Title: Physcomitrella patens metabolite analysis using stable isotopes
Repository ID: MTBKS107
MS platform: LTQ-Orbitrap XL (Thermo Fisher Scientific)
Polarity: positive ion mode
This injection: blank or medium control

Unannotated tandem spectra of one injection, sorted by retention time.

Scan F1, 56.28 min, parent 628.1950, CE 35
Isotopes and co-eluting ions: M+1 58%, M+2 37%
223.026|34
355.136|30
356.124|97
370.924|54
371.889|100
445.809|22
593.089|57
593.839|78
610.267|93
611.282|95

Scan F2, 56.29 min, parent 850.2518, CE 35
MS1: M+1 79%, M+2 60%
267.079|15
281.015|44
341.176|15
355.035|100
370.818|18
444.841|31
495.500|47
577.310|15
814.154|46
814.858|22

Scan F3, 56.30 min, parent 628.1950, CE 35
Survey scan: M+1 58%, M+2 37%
223.077|41
354.893|47
357.082|61
370.971|68
372.049|54
373.005|75
446.995|53
594.699|100
611.639|58
612.342|70

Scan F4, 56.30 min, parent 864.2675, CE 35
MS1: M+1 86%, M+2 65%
267.012|30
281.056|45
325.107|12
341.087|21
354.999|100
370.918|40
429.052|34
445.041|25
503.034|15
814.484|12

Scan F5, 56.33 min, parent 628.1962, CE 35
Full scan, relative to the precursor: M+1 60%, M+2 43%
191.115|5
207.063|15
223.065|29
267.020|7
297.053|4
355.118|34
370.934|100
428.968|4
444.866|39
592.590|25

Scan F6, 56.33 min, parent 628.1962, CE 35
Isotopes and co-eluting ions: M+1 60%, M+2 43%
223.141|27
355.160|41
356.061|30
370.911|44
372.078|47
444.933|26
565.511|34
593.573|65
610.545|44
611.409|100

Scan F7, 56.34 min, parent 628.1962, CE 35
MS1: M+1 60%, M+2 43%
223.058|49
225.052|54
355.127|59
357.110|38
370.819|70
371.865|37
372.958|96
447.042|46
594.751|66
611.987|100

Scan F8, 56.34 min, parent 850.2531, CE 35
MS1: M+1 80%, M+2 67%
281.019|47
355.023|100
370.812|50
429.014|29
444.917|41
495.339|64
502.889|31
577.293|45
814.074|44
814.820|44

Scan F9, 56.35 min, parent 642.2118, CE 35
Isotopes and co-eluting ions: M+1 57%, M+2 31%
207.139|9
223.105|20
267.108|17
281.154|7
296.904|5
355.009|64
370.897|100
428.990|10
444.889|43
592.641|6

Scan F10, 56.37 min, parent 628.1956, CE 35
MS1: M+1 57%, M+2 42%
191.105|5
207.146|18
223.062|30
267.141|7
355.080|40
370.881|100
429.050|5
444.866|39
592.019|6
592.681|24

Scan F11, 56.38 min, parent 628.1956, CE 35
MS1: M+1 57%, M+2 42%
206.857|36
267.262|30
355.248|73
355.988|58
370.787|67
371.930|100
415.332|43
445.887|41
593.347|100
610.918|53

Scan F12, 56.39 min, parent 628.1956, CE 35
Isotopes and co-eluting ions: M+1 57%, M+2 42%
223.147|33
225.132|29
343.143|25
357.100|44
371.939|51
372.904|100
446.739|48
594.553|85
610.955|37
611.726|59

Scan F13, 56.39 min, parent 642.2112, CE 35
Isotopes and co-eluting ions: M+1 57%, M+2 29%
207.006|10
223.112|18
267.118|18
281.008|7
296.992|7
355.113|65
370.872|100
429.011|12
444.935|41
592.575|6

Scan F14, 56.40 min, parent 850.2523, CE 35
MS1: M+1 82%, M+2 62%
281.187|35
325.092|19
355.184|100
370.972|41
428.919|21
444.774|44
495.411|20
502.657|29
577.478|33
814.443|69

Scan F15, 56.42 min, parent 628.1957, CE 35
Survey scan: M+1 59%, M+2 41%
191.140|5
207.092|18
223.111|32
267.085|7
355.110|41
370.888|100
429.037|5
444.869|41
591.907|5
592.639|27

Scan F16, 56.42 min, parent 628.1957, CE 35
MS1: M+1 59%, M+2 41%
223.058|25
355.097|45
356.081|30
370.955|52
372.026|100
445.710|44
592.992|39
593.992|25
610.789|42
611.444|38

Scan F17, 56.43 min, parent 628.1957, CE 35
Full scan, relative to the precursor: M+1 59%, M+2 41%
223.106|47
225.131|31
357.058|53
370.927|65
372.251|37
372.960|82
446.895|66
594.696|100
611.523|58
612.412|97

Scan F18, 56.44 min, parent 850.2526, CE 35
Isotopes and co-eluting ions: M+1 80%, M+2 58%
281.043|26
355.115|100
371.035|24
429.018|37
444.811|39
495.374|48
577.419|44
578.641|16
814.088|43
814.855|42

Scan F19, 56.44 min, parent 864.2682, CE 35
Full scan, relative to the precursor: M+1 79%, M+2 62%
250.975|11
267.050|36
281.079|52
325.146|16
341.089|31
355.024|100
370.968|45
429.024|36
444.934|32
502.803|21

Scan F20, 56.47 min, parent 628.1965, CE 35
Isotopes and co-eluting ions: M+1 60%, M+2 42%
191.086|5
207.090|20
223.039|36
267.068|8
355.082|40
370.342|10
370.965|100
444.850|40
591.874|5
592.671|31

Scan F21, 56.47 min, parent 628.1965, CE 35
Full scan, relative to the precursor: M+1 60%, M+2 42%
224.045|27
355.729|61
370.840|84
372.029|74
445.018|30
445.923|53
592.357|38
593.453|100
594.071|36
610.983|100

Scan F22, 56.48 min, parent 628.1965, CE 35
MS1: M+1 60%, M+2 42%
355.236|31
357.097|32
371.074|49
372.188|75
373.029|76
446.361|15
594.616|100
598.661|16
611.512|47
612.266|27

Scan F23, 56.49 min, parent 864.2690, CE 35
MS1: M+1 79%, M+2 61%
266.997|28
281.089|42
296.829|10
325.056|14
341.114|22
355.035|100
371.008|35
428.992|27
444.869|28
502.823|17

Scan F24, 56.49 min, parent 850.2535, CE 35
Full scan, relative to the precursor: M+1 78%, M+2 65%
281.032|21
341.133|15
355.224|100
429.093|19
444.819|16
495.422|34
576.581|17
577.534|29
723.529|17
814.350|48

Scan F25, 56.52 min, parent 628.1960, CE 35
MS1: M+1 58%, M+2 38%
207.065|20
223.135|34
267.011|7
296.976|6
355.128|42
370.449|11
371.060|100
444.933|39
591.957|7
592.681|29

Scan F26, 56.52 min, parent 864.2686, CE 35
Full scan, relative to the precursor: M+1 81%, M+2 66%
251.042|15
267.150|33
281.119|57
341.039|28
355.028|100
371.021|37
429.080|34
444.903|55
502.860|19
814.425|13

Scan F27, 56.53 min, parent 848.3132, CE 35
250.998|16
267.101|27
281.025|39
355.064|100
444.957|27
495.286|40
502.940|27
577.219|37
813.897|17
814.598|37

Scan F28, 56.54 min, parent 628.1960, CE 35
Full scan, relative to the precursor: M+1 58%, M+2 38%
207.217|19
223.253|22
355.107|36
356.086|25
370.898|42
371.991|59
415.132|25
446.009|26
593.665|100
611.103|56

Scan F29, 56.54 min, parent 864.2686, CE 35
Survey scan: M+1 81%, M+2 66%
267.100|25
281.089|45
325.073|14
341.038|25
355.020|100
356.107|13
370.884|45
428.980|30
444.908|41
502.902|17

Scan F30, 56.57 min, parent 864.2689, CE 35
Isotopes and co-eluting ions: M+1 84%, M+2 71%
266.921|25
281.122|50
325.112|16
341.084|25
355.067|100
356.000|16
370.901|38
428.957|34
444.832|36
502.838|20

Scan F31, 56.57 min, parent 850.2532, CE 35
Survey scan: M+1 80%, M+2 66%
267.225|25
281.244|28
341.148|24
355.112|100
428.911|31
495.349|63
502.752|29
577.416|40
578.482|21
814.315|77

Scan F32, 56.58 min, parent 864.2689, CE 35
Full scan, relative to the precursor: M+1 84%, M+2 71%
267.048|37
281.068|54
341.056|28
355.043|100
356.129|17
370.918|45
428.966|31
444.874|36
502.945|20
814.329|19

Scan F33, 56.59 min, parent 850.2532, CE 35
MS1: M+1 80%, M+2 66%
267.146|17
281.102|37
355.076|89
356.140|42
428.964|17
445.153|27
496.337|21
578.484|32
814.696|100
815.680|92

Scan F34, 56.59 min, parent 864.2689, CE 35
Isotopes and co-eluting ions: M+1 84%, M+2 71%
267.087|26
281.089|57
282.145|23
355.061|100
356.060|70
370.896|37
428.972|27
430.039|25
444.999|33
445.956|24

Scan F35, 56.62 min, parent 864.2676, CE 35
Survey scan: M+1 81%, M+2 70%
267.086|25
281.114|38
325.101|13
341.050|27
355.056|100
356.129|15
370.903|39
429.014|26
444.923|39
502.848|19

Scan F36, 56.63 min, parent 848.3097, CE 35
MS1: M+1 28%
281.107|26
341.110|19
355.086|100
371.034|18
428.867|16
495.307|65
496.391|26
502.839|26
577.313|98
814.288|58

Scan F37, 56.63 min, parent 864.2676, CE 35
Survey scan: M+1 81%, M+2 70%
267.130|29
281.147|53
341.023|34
355.048|100
355.992|17
370.932|43
428.963|34
444.875|43
502.872|25
814.688|13

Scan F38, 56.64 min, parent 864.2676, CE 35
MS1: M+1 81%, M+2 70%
267.037|27
281.061|50
282.136|26
355.032|100
356.051|59
370.875|39
371.904|26
429.980|25
444.915|28
445.926|31

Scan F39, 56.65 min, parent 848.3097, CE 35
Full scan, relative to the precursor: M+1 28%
280.982|27
355.180|82
356.120|51
430.315|19
445.083|25
496.454|18
577.396|30
578.463|30
814.610|69
815.594|100

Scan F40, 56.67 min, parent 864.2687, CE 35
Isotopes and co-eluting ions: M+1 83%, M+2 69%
267.070|31
281.048|40
325.087|14
341.071|25
355.047|100
356.095|21
370.886|41
428.879|31
444.853|35
503.248|14

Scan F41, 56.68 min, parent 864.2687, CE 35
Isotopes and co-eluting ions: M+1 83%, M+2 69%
267.113|25
281.135|40
341.014|26
354.975|100
356.000|20
370.852|45
429.005|25
444.910|32
503.007|14
814.444|17

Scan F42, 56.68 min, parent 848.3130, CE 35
267.036|24
281.103|46
355.079|100
370.989|15
428.896|17
495.450|69
496.403|16
577.406|52
578.551|23
814.230|45

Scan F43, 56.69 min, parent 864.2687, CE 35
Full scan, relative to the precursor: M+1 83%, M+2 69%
267.031|26
281.065|44
282.144|24
341.068|31
355.043|100
356.035|63
371.000|40
428.860|25
444.956|33
445.968|30

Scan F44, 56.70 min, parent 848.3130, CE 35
281.149|41
355.100|78
356.040|32
370.916|21
495.249|33
496.186|38
578.052|26
814.038|42
814.791|85
815.707|100

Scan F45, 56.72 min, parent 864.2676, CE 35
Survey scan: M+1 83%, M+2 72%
267.024|27
281.072|46
341.111|23
355.048|100
356.115|15
370.896|44
428.930|28
444.938|34
502.892|16
814.601|9

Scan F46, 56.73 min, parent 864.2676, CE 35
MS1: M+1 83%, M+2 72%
267.026|31
281.117|54
341.121|26
355.007|100
356.063|16
370.908|46
428.968|36
444.827|42
502.901|27
814.581|19

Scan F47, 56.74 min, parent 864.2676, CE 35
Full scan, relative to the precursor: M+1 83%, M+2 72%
267.086|35
281.086|54
282.133|28
342.091|28
354.996|100
356.144|76
370.790|52
428.983|32
430.016|28
445.946|29

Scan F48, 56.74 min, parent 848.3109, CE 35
267.077|25
355.080|100
370.950|26
428.938|25
444.945|24
495.315|53
496.479|25
577.448|100
578.564|42
814.330|47

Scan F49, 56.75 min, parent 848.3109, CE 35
355.117|65
355.952|36
495.382|44
496.389|55
523.404|27
577.435|27
578.561|52
724.422|41
814.455|40
815.413|100

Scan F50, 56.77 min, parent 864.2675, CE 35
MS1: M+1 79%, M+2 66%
267.054|27
281.095|44
325.020|12
341.018|30
355.035|100
356.013|12
370.893|35
428.975|30
444.861|33
502.810|16

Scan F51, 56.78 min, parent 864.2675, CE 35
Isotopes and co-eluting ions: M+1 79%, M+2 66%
267.114|25
281.025|47
325.128|13
341.138|25
355.039|100
370.903|40
428.968|31
444.948|33
502.850|17
814.398|15

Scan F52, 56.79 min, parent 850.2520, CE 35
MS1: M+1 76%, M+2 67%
281.101|21
341.078|21
355.015|94
370.921|32
495.415|100
576.311|26
577.335|97
578.491|23
814.104|21
814.840|24

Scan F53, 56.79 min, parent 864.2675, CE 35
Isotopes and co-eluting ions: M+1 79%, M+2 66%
267.061|40
281.073|46
355.020|100
356.048|66
370.899|41
371.948|28
428.963|25
430.023|27
445.160|33
445.987|25

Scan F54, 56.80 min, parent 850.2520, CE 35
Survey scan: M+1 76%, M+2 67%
281.158|24
355.098|91
429.073|27
444.991|26
495.305|43
496.347|37
578.603|41
813.757|28
814.671|95
815.562|100

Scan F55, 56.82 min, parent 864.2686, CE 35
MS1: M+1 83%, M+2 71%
267.100|29
281.131|43
324.997|11
341.115|25
355.064|100
356.100|12
370.900|40
428.933|33
444.873|35
502.821|21

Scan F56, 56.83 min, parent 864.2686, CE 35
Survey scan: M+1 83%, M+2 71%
266.999|24
281.049|46
325.145|10
341.013|28
355.024|100
370.904|42
428.984|39
444.940|39
502.844|22
814.466|16

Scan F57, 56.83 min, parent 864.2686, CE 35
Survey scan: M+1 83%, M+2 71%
267.030|28
281.084|56
282.107|23
355.031|100
356.066|62
370.984|42
428.930|27
429.933|29
444.924|28
445.938|30

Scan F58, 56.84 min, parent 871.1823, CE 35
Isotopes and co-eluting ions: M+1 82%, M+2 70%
427.195|100
448.885|32
792.778|50
822.957|43
824.323|92
825.120|47
825.871|78
847.291|48
848.129|42
858.625|39

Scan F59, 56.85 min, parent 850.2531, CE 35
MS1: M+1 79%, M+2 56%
267.043|18
281.153|42
341.161|22
355.067|100
444.721|39
502.819|27
519.238|24
814.287|65
826.998|16
831.182|29

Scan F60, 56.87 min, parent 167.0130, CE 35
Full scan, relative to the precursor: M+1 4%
125.937|100
